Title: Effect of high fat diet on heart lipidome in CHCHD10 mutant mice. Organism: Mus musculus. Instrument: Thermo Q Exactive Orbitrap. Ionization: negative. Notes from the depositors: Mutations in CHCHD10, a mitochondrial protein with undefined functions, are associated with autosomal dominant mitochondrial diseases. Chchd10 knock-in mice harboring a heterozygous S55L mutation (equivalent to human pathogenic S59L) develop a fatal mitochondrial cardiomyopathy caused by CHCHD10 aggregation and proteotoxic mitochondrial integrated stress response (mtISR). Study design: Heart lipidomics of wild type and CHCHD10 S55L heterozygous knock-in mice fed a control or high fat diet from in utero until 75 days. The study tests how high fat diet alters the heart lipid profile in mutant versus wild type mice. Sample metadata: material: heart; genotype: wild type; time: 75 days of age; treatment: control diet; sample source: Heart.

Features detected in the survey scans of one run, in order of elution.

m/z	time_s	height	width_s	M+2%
458.070	128	6.1e4	6	-
431.141	128	5.7e4	8	-
231.088	128	5.0e4	118	-
250.130	128	4.9e4	7	-
221.013	129	7.6e4	7	-
611.146	129	5.0e4	52	-
277.123	130	2.7e5	8	-
233.067	130	1.1e5	11	-
355.111	130	8.4e4	8	-
331.085	130	7.9e4	7	-
402.138	130	5.1e4	8	-
323.099	131	2.6e5	9	-
279.072	131	5.9e4	8	-
409.166	131	4.5e4	8	-
269.044	133	2.7e5	10	30
261.135	133	5.7e4	7	-
298.943	135	6.5e4	7	-
659.396	137	5.4e4	10	-
329.115	143	1.2e5	10	-
527.221	145	5.8e4	11	-
369.229	145	4.7e4	13	-
481.179	146	4.6e4	10	-
341.116	147	5.4e4	11	-
313.120	154	1.2e5	27	-
242.177	156	2.9e5	11	-
447.135	159	1.1e5	10	-
329.234	162	1.2e5	10	-
555.252	177	1.0e5	10	-
509.210	178	1.4e5	11	-
581.243	191	8.4e4	11	-
785.476	197	2.7e5	7	40
499.261	197	2.2e5	8	-
464.277	199	1.3e5	11	-
472.223	199	8.7e4	8	-
488.239	199	8.4e4	12	-
466.016	199	4.7e4	98	-
581.268	203	7.6e4	19	-
329.048	207	4.2e5	9	7
375.053	207	1.7e5	9	-
392.044	207	1.3e5	9	-
365.024	207	9.5e4	9	37
581.243	212	2.1e5	11	9
385.224	214	6.5e4	10	-
563.258	216	5.7e4	11	-
535.226	218	5.5e4	10	-
431.185	225	2.9e5	9	4
448.175	225	1.5e5	9	4
421.156	225	1.2e5	9	31
297.154	235	4.7e5	18	5
561.242	235	6.4e4	11	-
265.148	236	5.0e5	9	5
583.284	236	1.6e5	10	6
350.126	236	5.4e4	9	-
537.242	238	2.8e5	11	4
390.241	249	1.2e5	9	-
269.213	249	4.9e4	17	-
643.291	256	3.1e5	9	7
581.242	256	5.8e4	10	-
563.257	257	1.0e5	26	-
590.252	257	5.2e4	11	-
609.300	261	1.8e5	12	4
492.240	262	4.6e4	10	-
749.248	266	9.0e4	10	-
687.278	267	3.2e5	9	11
739.249	267	1.2e5	10	-
704.269	267	9.6e4	9	5
755.265	267	7.9e4	9	-
703.251	267	5.4e4	10	-
817.236	267	4.5e4	9	-
544.269	270	9.1e4	10	-
379.157	270	7.4e4	22	-
239.166	270	6.6e4	9	-
396.147	271	1.0e5	22	4
522.263	271	5.3e4	7	-
309.175	275	7.9e4	9	-
215.166	276	1.1e5	8	-
279.164	276	9.5e4	9	-
555.274	277	6.9e4	10	9
635.316	277	5.1e4	11	-
645.306	280	1.4e5	10	-
589.274	281	7.2e4	10	-
512.301	282	4.8e4	7	-
562.317	286	2.4e5	10	6
565.274	288	5.4e4	11	-
421.228	290	2.6e5	9	4
531.274	290	6.0e4	9	-
481.258	291	4.5e4	9	-
353.201	293	5.1e4	10	-
563.257	297	3.4e5	12	-
564.296	298	6.2e4	7	-
474.263	299	7.9e4	8	-
512.300	301	2.4e5	8	3
538.316	301	2.3e5	9	4
670.290	301	9.5e4	10	39
700.347	301	5.0e4	8	-
629.321	302	5.5e5	8	7
664.303	302	4.8e5	8	8
552.310	302	3.5e5	8	6
602.303	302	3.3e5	8	29
748.306	302	2.3e5	8	9
742.290	302	2.0e5	8	12
696.293	302	1.5e5	8	-
697.311	302	1.2e5	8	-
764.282	302	9.0e4	8	-
810.277	302	7.8e4	10	22
253.181	302	7.3e4	7	-
800.279	302	7.1e4	7	-
765.296	302	6.0e4	10	-
826.250	302	5.5e4	11	-
397.227	302	5.3e4	8	-
749.279	302	5.2e4	10	-
713.379	302	4.6e4	7	-
738.277	302	4.5e4	8	-
485.069	303	1.8e5	7	9
732.291	303	1.6e5	9	-
1179.665	303	1.5e5	6	25
758.262	303	8.0e4	10	107
548.065	303	6.0e4	6	-
1247.651	303	5.9e4	6	-
757.257	303	5.3e4	8	-
878.264	303	4.6e4	9	-
828.249	303	4.5e4	8	56
722.262	303	4.4e4	8	-
691.341	303	4.4e4	8	-
271.228	304	1.1e5	16	-
816.295	304	4.8e4	11	-
386.238	305	2.6e5	8	-
233.155	305	1.1e5	106	-
645.306	305	9.4e4	8	-
241.181	305	8.9e4	11	-
460.329	305	5.7e4	14	-
570.284	309	2.6e5	10	7
393.172	310	1.1e5	26	-
653.303	311	1.4e5	8	8
410.162	311	1.3e5	15	-
868.518	312	4.8e4	9	-
507.273	314	4.6e5	7	-
640.302	314	2.0e5	9	-
295.228	314	1.8e5	12	-
231.932	314	1.8e5	20	-
724.306	314	9.5e4	11	-
672.209	314	8.6e4	9	-
303.233	314	7.9e4	6	-
1131.664	314	5.4e4	9	-
871.342	314	5.3e4	8	-
1159.599	314	4.9e4	6	-
649.292	314	4.8e4	7	-
740.197	314	4.5e4	9	-
734.262	314	4.5e4	7	-
1152.585	314	4.4e4	6	-
609.257	315	5.2e5	9	6
1049.565	315	5.1e5	6	20
656.319	315	5.0e5	8	9
1067.612	315	3.8e5	7	23
622.256	315	3.8e5	8	8
605.322	315	3.3e5	9	5
654.237	315	3.2e5	8	-
528.309	315	2.8e5	8	-
1071.546	315	1.9e5	8	25
1091.612	315	1.6e5	7	42
582.237	315	1.3e5	9	39
722.224	315	1.1e5	9	-
327.233	315	1.0e5	7	-
676.227	315	1.0e5	11	-
624.203	315	9.6e4	7	-
850.471	315	9.5e4	8	-
672.292	315	9.1e4	8	-
669.203	315	8.8e4	7	-
1135.598	315	8.6e4	8	-
718.290	315	8.0e4	9	-
708.289	315	7.2e4	8	-
1155.664	315	6.7e4	6	-
670.209	315	6.4e4	8	-
738.198	315	6.2e4	8	-
673.311	315	5.5e4	9	-
736.263	315	4.9e4	13	-
646.289	315	4.6e4	9	-
660.254	316	2.6e5	9	13
644.237	316	2.5e5	9	-
578.302	316	2.1e5	8	34
608.240	316	1.8e5	9	-
640.327	316	1.7e5	8	-
323.190	316	1.0e5	8	-
728.241	316	9.6e4	8	-
1139.532	316	5.4e4	6	-
1017.596	316	5.1e4	7	-
677.244	317	8.8e4	9	-
625.231	317	7.4e4	9	-
712.224	317	6.2e4	9	-
478.294	317	6.0e4	12	-
611.314	318	3.1e5	9	-
520.271	318	5.3e4	12	-
241.181	321	2.3e5	8	-
406.235	321	5.9e4	7	-
581.321	322	4.7e5	7	-
621.305	322	3.4e5	9	-
504.310	322	3.1e5	8	7
616.303	322	2.5e5	8	-
546.286	322	1.2e5	8	-
648.293	322	1.1e5	9	-
694.290	322	1.1e5	8	-
533.289	322	8.3e4	8	-
684.290	322	8.2e4	8	-
606.303	322	7.6e4	12	-
716.280	322	5.7e4	7	-
712.263	322	5.1e4	11	-
554.330	322	5.0e4	12	72
768.294	322	4.8e4	7	-
717.297	322	4.8e4	6	-
297.244	323	2.6e5	13	-
554.302	323	2.5e5	7	33
1043.612	323	2.0e5	9	26
486.344	323	2.0e5	13	-
700.306	323	1.7e5	8	-
649.310	323	1.1e5	7	-
1083.664	323	9.3e4	6	-
844.518	323	5.9e4	7	-
701.280	323	4.7e4	6	-
622.289	323	4.6e4	9	-
557.288	324	1.4e5	7	-
1111.599	324	5.5e4	8	-
710.261	324	5.2e4	7	-
604.318	324	4.6e4	7	-
1025.565	325	1.1e5	7	-
682.334	325	1.0e5	7	-
1019.612	325	1.0e5	6	27
631.338	325	6.3e4	7	-
585.257	327	2.4e5	7	-
647.321	327	1.5e5	6	-
598.256	327	1.3e5	7	-
584.239	327	8.9e4	8	-
616.327	327	7.2e4	8	-
558.237	327	6.9e4	7	-
1047.548	327	5.3e4	6	-
698.225	327	5.0e4	9	-
568.266	328	5.3e5	7	-
450.263	328	4.8e5	8	5
636.254	328	1.5e5	8	31
620.262	328	1.2e5	7	-
630.237	328	1.0e5	7	-
620.237	328	8.9e4	7	-
1001.565	328	8.0e4	5	-
433.236	328	5.1e4	9	-
652.228	328	4.9e4	7	-
704.244	328	4.6e4	6	-
650.250	329	4.6e4	8	-
367.216	330	8.0e4	7	-
705.318	330	4.6e4	9	-
653.302	332	2.8e5	7	-
267.197	332	2.0e5	7	-
591.288	334	5.8e5	11	6
319.228	334	4.4e5	7	-
566.313	334	1.2e5	7	-
478.284	334	7.5e4	6	-
265.148	334	6.7e4	55	-
995.611	334	6.2e4	7	-
639.279	334	5.8e4	8	-
712.261	334	4.7e4	12	-
581.321	335	6.1e5	8	5
504.310	335	4.7e5	7	5
554.302	335	3.2e5	7	28
616.303	335	2.8e5	8	-
700.306	335	2.6e5	8	10
1083.664	335	1.7e5	7	24
694.290	335	1.7e5	8	-
648.293	335	1.4e5	8	-
684.290	335	1.2e5	8	-
622.289	335	1.0e5	8	36
716.281	335	8.6e4	8	-
768.294	335	8.1e4	8	-
948.373	335	6.5e4	12	-
717.298	335	6.4e4	8	-
561.257	335	6.2e4	7	-
1151.653	335	5.8e4	7	-
690.277	335	5.4e4	7	-
752.278	335	5.1e4	8	-
539.294	335	4.6e4	6	-
411.243	335	4.6e4	7	-
294.179	335	4.4e4	35	-
649.311	336	1.3e5	8	-
762.277	336	8.2e4	11	-
709.255	336	5.9e4	7	-
594.282	336	5.3e4	7	-
643.342	336	4.9e4	8	-
546.287	337	9.4e4	7	-
484.277	337	5.6e4	6	-
528.274	338	3.2e5	8	5
526.316	338	2.5e5	8	-
567.288	340	1.9e5	8	-
424.178	340	1.2e5	20	-
493.252	340	6.7e4	8	39
520.270	341	2.1e5	8	-
362.237	342	4.6e5	7	4
617.304	342	2.0e5	10	-
801.985	342	1.5e5	6	-
407.188	342	1.3e5	20	-
658.335	342	1.1e5	8	-
641.304	342	1.0e5	10	-
663.346	342	7.0e4	11	-
607.338	342	5.8e4	7	-
665.293	342	5.3e4	8	-
682.335	343	2.4e5	8	7
631.337	343	1.4e5	8	-
750.323	343	7.9e4	8	-
666.320	343	6.3e4	7	-
207.139	343	4.5e4	64	-
544.266	344	3.0e5	8	-
561.257	344	1.3e5	8	-
577.277	344	1.1e5	7	16
612.254	344	1.0e5	8	-
554.324	344	7.0e4	6	-
604.319	344	6.6e4	8	-
574.257	344	6.0e4	8	-
522.284	344	5.0e4	10	-
596.239	344	4.6e4	7	-
594.266	344	4.6e4	7	-
560.240	344	4.5e4	10	-
640.363	346	1.7e5	8	-
529.332	346	6.2e4	8	-
606.237	346	5.5e4	7	-
534.237	346	4.5e4	7	-
643.320	347	5.6e5	8	9
554.288	347	1.3e5	7	-
504.274	347	9.6e4	7	-
560.302	347	6.3e4	6	-
337.206	347	5.6e4	8	-
379.156	347	5.2e4	48	-
711.308	347	4.9e4	11	-
307.195	347	4.3e4	8	-
619.249	348	1.2e5	7	-
250.145	348	8.3e4	11	-
613.232	348	6.4e4	7	-
279.233	348	4.8e4	10	-
551.261	349	4.0e5	7	4
568.251	349	1.6e5	7	-
552.331	349	1.5e5	10	-
603.233	349	6.8e4	7	-
541.232	349	5.1e4	7	-
567.233	349	4.6e4	7	-
438.263	349	4.5e4	8	-
559.375	349	4.4e4	7	-
388.253	352	3.7e5	8	-
592.329	352	8.4e4	10	-
243.197	353	2.6e5	7	-
502.295	353	2.0e5	7	-
624.271	353	7.0e4	7	-
311.184	353	4.5e4	7	-
255.233	353	4.3e4	8	-
594.283	354	4.2e5	7	7
611.273	354	1.6e5	7	-
662.271	354	1.1e5	8	-
546.286	354	1.0e5	10	-
656.254	354	5.6e4	7	-
646.253	354	5.3e4	8	-
610.257	354	5.3e4	8	-
396.146	354	5.0e4	50	-
584.254	354	4.8e4	8	30
730.258	354	4.7e4	7	-
417.211	354	4.4e4	24	-
480.310	356	1.4e5	8	-
592.303	356	9.6e4	7	-
530.303	356	9.2e4	7	-
535.305	356	7.2e4	8	-
670.290	356	4.7e4	7	-
608.319	358	3.8e5	7	-
676.307	358	1.3e5	7	-
624.294	358	4.5e4	7	-
473.283	359	3.4e5	8	6
522.286	360	1.1e5	8	-
623.165	360	5.8e4	8	59
464.279	360	5.2e4	7	-
495.267	360	4.3e4	7	36
616.363	361	3.7e5	8	6
489.278	361	1.9e5	7	-
409.237	362	1.4e5	11	-
554.289	364	1.3e5	8	-
585.305	364	7.3e4	7	-
686.305	365	9.5e4	6	-
770.309	365	7.8e4	5	-
583.337	366	5.0e5	8	7
574.394	366	3.6e5	7	-
702.322	366	2.7e5	7	-
556.318	366	2.4e5	7	-
618.319	366	2.0e5	7	-
650.309	366	1.3e5	6	-
651.326	366	1.1e5	6	-
1087.694	366	1.1e5	5	-
696.305	366	1.1e5	7	-
572.385	366	8.5e4	6	-
718.295	366	8.0e4	5	-
764.292	366	7.6e4	5	-
714.278	366	5.8e4	5	-
719.313	366	5.7e4	6	-
625.362	366	5.0e4	5	-
506.325	367	3.0e5	7	-
1129.666	368	1.9e5	7	-
806.264	368	8.2e4	12	-
822.236	368	6.1e4	9	-
1189.628	368	6.1e4	8	-
281.249	368	5.7e4	15	-
